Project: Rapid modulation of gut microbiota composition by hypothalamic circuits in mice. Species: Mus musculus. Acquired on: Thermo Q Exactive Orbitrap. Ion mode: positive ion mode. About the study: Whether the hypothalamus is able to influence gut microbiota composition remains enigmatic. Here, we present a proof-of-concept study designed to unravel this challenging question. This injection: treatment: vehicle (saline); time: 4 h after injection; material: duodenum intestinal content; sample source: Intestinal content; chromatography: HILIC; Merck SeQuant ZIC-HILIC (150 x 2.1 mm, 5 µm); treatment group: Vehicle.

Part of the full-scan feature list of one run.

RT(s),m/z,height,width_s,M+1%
542,458.2967,5.9e4,23,-
545,83.0628,8.3e5,36,-
545,267.1336,7.5e5,16,16
545,113.0709,4.8e5,13,-
545,235.1187,4.5e5,10,-
545,103.0866,3.8e5,10,-
545,630.3078,2.8e5,16,-
545,120.1013,2.0e5,23,-
545,616.2850,1.1e5,16,-
545,822.4024,9.8e4,13,-
545,106.0524,9.4e4,33,-
549,155.0686,1.7e6,10,-
549,158.0679,1.4e6,10,-
549,104.0528,1.2e6,10,-
549,151.0579,8.4e5,10,-
549,102.0549,5.8e5,16,-
549,147.0764,5.0e5,16,-
549,486.2917,5.0e5,10,-
549,151.0552,3.9e5,10,-
549,492.3079,3.3e5,10,-
549,172.0966,2.5e5,19,-
549,130.0498,1.9e5,78,-
549,313.1214,1.6e5,13,-
549,143.0815,1.4e5,16,-
549,101.0710,9.6e4,42,-
549,70.0650,8.7e4,29,-
549,84.0443,7.2e4,26,-
549,80.0369,6.2e4,32,-
549,171.0762,4.3e4,16,-
552,145.1335,9.7e5,23,-
552,373.2441,7.3e5,13,-
552,168.0654,5.4e5,13,-
552,489.2710,4.9e5,16,-
552,331.1971,4.0e5,13,-
552,371.2284,2.6e5,32,22
552,603.3155,2.5e5,10,-
552,358.1965,1.1e5,26,-
552,502.2871,1.0e5,13,-
552,344.1636,1.0e5,32,-
555,161.0920,9.9e5,10,-
